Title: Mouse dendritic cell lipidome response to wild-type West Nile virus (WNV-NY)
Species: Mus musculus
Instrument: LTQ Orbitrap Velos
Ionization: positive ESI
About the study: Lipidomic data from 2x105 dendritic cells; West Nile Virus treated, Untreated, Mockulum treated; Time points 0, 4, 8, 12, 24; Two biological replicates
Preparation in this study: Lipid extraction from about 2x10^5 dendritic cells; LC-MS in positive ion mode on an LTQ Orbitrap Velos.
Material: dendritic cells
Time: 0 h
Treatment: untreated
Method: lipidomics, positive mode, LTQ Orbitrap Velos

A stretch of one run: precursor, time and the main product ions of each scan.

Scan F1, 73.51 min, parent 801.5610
strong (>30%): 219.1262
medium (5-30%): 728.4012 784.0048 784.6141
weak (<5%): 203.1821 219.8676 548.5698 782.9376

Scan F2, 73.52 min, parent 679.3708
strong (>30%): 660.7280 661.7156 662.5802
medium (5-30%): 163.1716 305.3000 337.2184 343.3957 350.9220 367.4507 407.4635 468.4404 480.6806 497.5052 512.4966 521.6249 534.8587 539.5042 548.1319 549.9984 558.5665 583.7900 585.5159 590.0554 590.7483 619.3535 621.4139 629.1208 637.6060 644.7036 649.3310
weak (<5%): 192.0949 310.3706 417.3616 467.6587 580.6151 644.0437

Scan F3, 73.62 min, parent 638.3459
strong (>30%): 582.2518
medium (5-30%): 393.0901 394.0943 525.1863 526.1887 581.2473
weak (<5%): 337.0276

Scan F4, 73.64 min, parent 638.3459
strong (>30%): 582.3330
medium (5-30%): 581.3129 621.5062
weak (<5%): 620.8414

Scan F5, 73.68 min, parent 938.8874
strong (>30%): 920.9336 938.8760
medium (5-30%): 325.2689 479.5599 507.5930 636.8312 637.7789 665.6184 685.2885 686.3531 749.6873 862.0580 895.9941 921.9696
weak (<5%): 381.3857 440.4261 497.4909 521.8865 523.5848 525.6967 535.6240 625.4830 640.0433 651.5179 663.8447 677.8156 687.5184 763.9902 778.0166 824.0309 866.8107 879.0188 881.0966 911.0947 924.8926 930.3080

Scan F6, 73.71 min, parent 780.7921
strong (>30%): 311.3188 423.4945 479.5793 507.6617 509.5900 521.6486 535.4955 762.8541 763.8224
medium (5-30%): 283.3213 325.3311 395.4404 465.4322 481.5275 495.4941 496.5726 523.6116 537.5736 563.6721 722.9651 733.6893 744.9592 745.7673 764.6683
weak (<5%): 255.3099 313.2579 328.0771 353.4166 409.4055 437.6750 440.3640 547.0583 549.6452 578.3118 690.9691 721.7870

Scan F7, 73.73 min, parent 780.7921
strong (>30%): 367.3755 395.4558 479.5756 507.5851 509.5251 521.5453 535.6459 745.7220 762.8325
medium (5-30%): 283.3037 311.3532 325.2834 353.4074 409.4751 493.5908 496.5828 523.5762 537.5486 549.6157 563.7463 722.6277 763.7810
weak (<5%): 255.3103 257.2473 269.3072 457.5015 495.5689 525.6287 611.7809 639.6837 647.8571 682.3943 744.5079 752.3781

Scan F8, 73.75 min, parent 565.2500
strong (>30%): 281.2892 309.3395 509.2373
medium (5-30%): 271.2088 279.1804 282.2946 299.3238 327.3330 335.2051 371.1300 453.1977 546.5731 547.5410 548.4505
weak (<5%): 215.1626 241.1978 510.7136

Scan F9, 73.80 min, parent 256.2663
strong (>30%): 196.1039 228.2194 238.1587 239.1560
medium (5-30%): 83.0806 88.0821 123.0832 127.0181 131.0831 137.1009 137.9820 139.1346 166.1597 167.1764 180.0456 181.0739 184.0791 198.0882 200.2570 202.2422 211.2371 214.2746
weak (<5%): 98.0958 121.1413 136.0952 148.0459 172.1302 179.2113 224.2415

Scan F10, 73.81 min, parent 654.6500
strong (>30%): 507.5075 535.5827 637.4307 654.6500
medium (5-30%): 157.0625 185.0901 213.1439 451.4965 479.5054 493.5466 521.5320 598.3491 599.3781 636.7610
weak (<5%): 171.1566 199.0774 227.2132 549.6547 594.9960 635.5334 638.3459

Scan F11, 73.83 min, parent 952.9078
strong (>30%): 605.7440 651.6313 653.6213 679.4296 707.8066 749.9543 845.7047 875.6675 905.7295 935.1854 935.9615
medium (5-30%): 325.3430 451.4213 453.6937 469.5425 493.5822 497.3232 511.6085 539.5194 604.7247 621.4408 623.6780 631.8637 683.5439 686.6223 699.3314 721.6984 735.6194 761.9734 764.0319 764.8750 777.8787 791.8215 893.0291 911.3164 916.9835

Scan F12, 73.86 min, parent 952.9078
strong (>30%): 483.4676 507.6164 653.6775 845.6525 875.8809 905.7532 935.1250 935.8489
medium (5-30%): 423.4366 511.4106 535.5646 539.4460 605.7845 606.6143 607.6829 621.4256 622.3308 651.7690 655.7935 659.5441 679.6831 693.7379 697.9589 700.2589 706.6791 728.7235 735.7104 749.7440 763.8375 777.8859 791.9670 827.1088 833.9994 847.9536 863.5691 893.3497

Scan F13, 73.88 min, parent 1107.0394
strong (>30%): 833.8949 861.9050
medium (5-30%): 451.5440 465.5135 479.6680 665.7098 679.7018 693.7461 707.6910 721.6948 749.8448 805.8213 820.0132 847.8389 921.5980 1089.1538 1090.0610
weak (<5%): 283.3483 381.4243 395.4592 637.6355 651.6520 735.8817 777.7728 791.7274 806.6096 889.8843 893.8049 974.0153 1071.7910

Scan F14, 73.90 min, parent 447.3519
strong (>30%): 141.1352 289.1993 307.2148
medium (5-30%): 99.1170 149.0940 288.3176

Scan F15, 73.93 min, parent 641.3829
strong (>30%): 195.0237 623.2018 623.8325 624.5383
medium (5-30%): 249.2492 283.2958 322.3060 340.1022 353.3280 361.3567 479.5267 543.6976 565.1683 581.5047 582.6655 583.4103 584.6904 585.4187 597.9055 605.6265
weak (<5%): 153.0112 277.2776 350.3708 387.2345 437.5277 457.6867 458.6826 477.4572 504.6103 523.6119 551.6962 586.4220 588.5663 589.7959 595.6387 611.6643

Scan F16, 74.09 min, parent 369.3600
strong (>30%): 135.1275 147.0998 161.1056 189.1592 203.1820 215.1390 229.2094 233.2805 243.2078 257.2455 273.2567 287.2916 313.3030
medium (5-30%): 109.1508 121.1148 149.1160 163.1469 165.1320 175.1859 177.1756 179.2277 191.2061 201.1854 205.1996 217.1971 219.1966 245.2935 247.1764 271.2498 285.3318 299.2862 309.2369 327.2083 341.3654 351.2940 352.2801

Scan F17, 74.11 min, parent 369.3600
strong (>30%): 135.0852 147.1707 149.1571 161.0967 175.1210 189.2097 203.1658 215.2466 219.2361 229.1729 233.2762 243.2143 257.2657 259.2477 273.2438 351.3537
medium (5-30%): 109.0632 121.1441 133.1484 151.1462 163.1969 165.1980 179.2001 191.0701 193.2489 201.2376 205.2515 217.2552 247.2633 271.1842 285.2957 297.3234 299.2785 313.2568 327.1836 352.3882

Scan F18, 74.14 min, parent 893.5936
strong (>30%): 501.6765 876.1079
medium (5-30%): 209.2651 293.3197 305.3406 340.1577 347.3610 375.3365 445.5066 476.7816 491.5513 503.3602 518.3173 609.5807 623.8493 627.5592 637.9205 641.4697 683.9465 699.6185 817.1182 820.0215 823.8311 838.2820 858.7567 874.6511
weak (<5%): 527.7624 541.7145 637.0242 683.3015 739.3369 821.8655 834.1821 836.3627 852.0649 858.0120

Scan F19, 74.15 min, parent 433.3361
strong (>30%): 98.9853 149.0248
medium (5-30%): 208.9551 210.9521 244.9996 377.0949
weak (<5%): 147.1185 223.0530 321.0310

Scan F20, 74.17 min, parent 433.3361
strong (>30%): 85.0861 127.0490 141.1528 275.1664 289.2299 320.9632 322.9873 377.0929
medium (5-30%): 83.1049 99.1381 148.9886 209.0174 211.0029 288.2224 293.1716 307.1746 319.0960 322.0126 323.9509 343.3341 415.3281 416.2756
weak (<5%): 279.1351 283.1649 405.0666

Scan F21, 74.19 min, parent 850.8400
strong (>30%): 423.4114 465.4734 551.5598 577.5687 579.5370 833.8274
medium (5-30%): 367.3191 395.3851 409.3888 437.4314 451.4555 479.5139 493.5000 507.4987 521.5452 535.6927 549.4946 550.5406 552.5587 575.5479 576.5930 578.5608 605.5862 815.7186 832.8816
weak (<5%): 339.3679 381.4348 553.5823 563.5747 565.5490

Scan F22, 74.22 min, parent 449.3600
strong (>30%): 141.1156 142.1692 289.1265 290.1845 291.1479 308.2209 309.2675 431.3032
medium (5-30%): 100.1363 149.8986 277.3421 307.3213 389.2986 391.2752 393.1826 413.3329 432.3182
weak (<5%): 150.9046 301.3033 337.3279 365.1117 379.3856

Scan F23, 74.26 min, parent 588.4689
strong (>30%): 123.1197 133.9325 142.1238 152.0301 183.0360 222.0739 231.0482 404.3785 405.1649 432.6666 481.4497

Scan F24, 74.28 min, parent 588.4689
strong (>30%): 142.1147 570.5906 571.6342
medium (5-30%): 141.0410 183.1699 191.1401 260.1075 303.2748 307.1137 320.3780 371.2729 392.3828 407.3595 446.2751 447.9118 449.3468 451.7879 455.2507 461.4656 475.3647 490.4126 493.1859 500.4455 511.4104 517.1046 526.3955 528.3852 534.7717 545.5181 552.7979 553.4529 565.3655 569.6510
weak (<5%): 370.2031 477.0699 529.2432

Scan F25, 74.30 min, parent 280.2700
strong (>30%): 245.2291 263.2398 280.2667
medium (5-30%): 95.0867 109.1024 165.1655
weak (<5%): 97.1023 100.0768 114.0926 121.1025 123.1181 128.1084 133.1027 135.1183 137.1339 142.1241 147.1184 149.1342 151.1499 156.1401 161.1342 163.1499 170.1557 175.1499 179.1815 184.1715 189.1659 198.1874 221.2290

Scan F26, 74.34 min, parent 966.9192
strong (>30%): 949.2101
medium (5-30%): 379.7604 476.5408 480.2849 497.4804 507.5220 535.5850 553.8515 576.7755 605.4376 608.9584 623.9431 652.5404 653.6971 658.6064 666.0458 669.7267 686.8829 715.3081 749.8812 777.9307 791.8364 797.5504 819.9171 822.8740 854.8727 867.0161 869.0095 897.1300 904.9109 910.9478 920.0114 921.3112 931.8738 937.7236 950.1086

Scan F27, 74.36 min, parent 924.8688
strong (>30%): 579.6602 907.9518
medium (5-30%): 293.2487 311.3620 577.6581 623.5950 625.6324 651.6920 906.9609
weak (<5%): 679.8630 715.3784 826.9146 889.9523

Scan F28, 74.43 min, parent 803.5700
strong (>30%): 219.1355 220.1198 785.8806 786.5341
medium (5-30%): 203.1239 221.1717 549.2117 550.5051 551.4224 730.5735 768.7054 773.7527 784.9427
weak (<5%): 561.4714 573.7880 618.1848 674.3322 709.4170 745.8871 750.4980 766.9443

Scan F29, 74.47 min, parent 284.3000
strong (>30%): 249.2881 267.2779
medium (5-30%): 158.1466 247.2704 248.2107 266.2696
weak (<5%): 151.1509 214.2199 228.2416

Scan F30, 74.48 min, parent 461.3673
strong (>30%): 85.1088 141.1095 155.1411 289.1341 303.1928 307.2217 321.2081
medium (5-30%): 83.1074 149.0045 287.7696 443.5336
weak (<5%): 167.0960 425.2639

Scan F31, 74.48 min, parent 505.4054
strong (>30%): 95.0867 97.1022 100.1151 108.0454 109.1020 120.1002 121.0291 128.0176 166.1706 177.1622 246.1371 273.0308 422.2441 469.7998 477.9844 481.0449 499.8164

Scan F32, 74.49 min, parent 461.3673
strong (>30%): 141.0851 155.0660 289.1228 303.2330 307.2524
medium (5-30%): 85.0849 149.0228 321.2141 443.4516
weak (<5%): 97.1068 167.0252 287.9498 405.2559

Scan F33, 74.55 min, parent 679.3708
strong (>30%): 660.7858 661.6663 662.5793
medium (5-30%): 184.0963 316.2225 364.2987 365.3680 371.4079 383.3093 523.5239 567.4186 573.6905 591.6796 595.6906 607.4627 617.6300 618.4591 619.6354 623.3813 629.0418 629.8513 633.4835 637.4903 651.7291 669.7606
weak (<5%): 171.1735 217.0546 255.2854 367.4195 369.3950 423.3742 493.5999 547.4681 575.5134 581.4670 605.3193

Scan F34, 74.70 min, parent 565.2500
strong (>30%): 281.2717 309.3179 509.2306
medium (5-30%): 215.1048 271.1907 279.1095 282.2491 299.2951 310.3215 335.2053 371.0873 453.2056 510.7232 547.5625 548.5877
weak (<5%): 239.2209 241.2762 493.4958 546.8297

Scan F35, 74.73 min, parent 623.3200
strong (>30%): 147.1184 433.1584 434.1617 435.1655 623.3235
medium (5-30%): 117.0114 148.1219 189.1657 223.0537 239.0490 245.0001 321.0329 322.0376 377.0949 378.0981
weak (<5%): 95.0866 109.1025 133.1030 161.1346 190.1681 224.0562 246.0030 247.0029 279.1166 295.1129 296.1158 352.1784

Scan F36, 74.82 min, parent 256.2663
strong (>30%): 238.2503 239.2610
medium (5-30%): 100.0700 102.1305 137.0655 168.1485 180.1190 198.2153 202.1865 206.1980 210.2083 214.1837 220.2777 224.2604
weak (<5%): 193.9983 218.1873 221.2111

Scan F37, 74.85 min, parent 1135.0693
strong (>30%): 833.8485 861.8455
medium (5-30%): 889.9276

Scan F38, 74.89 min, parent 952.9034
strong (>30%): 605.6274 607.7604 845.7594 875.8234 905.6313 935.1193 936.0043
medium (5-30%): 311.3424 313.3544 459.5357 539.2590 567.6753 593.0670 621.3100 631.7092 636.7631 651.6003 653.5913 661.8320 668.5089 688.8949 696.0902 707.6271 778.0195 836.9232 840.9154 854.2292 860.8314 863.7433 906.2694 917.9958
weak (<5%): 530.7599 665.7788 673.8897 699.4467 871.1101

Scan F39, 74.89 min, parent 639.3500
strong (>30%): 583.2542
medium (5-30%): 331.1342 387.1970 393.0903 394.0951 395.0954 433.1577 526.1891 527.1907 582.2511
weak (<5%): 338.0302 377.0962 471.1264

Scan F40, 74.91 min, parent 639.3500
strong (>30%): 583.3149
medium (5-30%): 433.2628 582.3378 621.0167 621.7986 622.4327
weak (<5%): 527.2592 581.4263
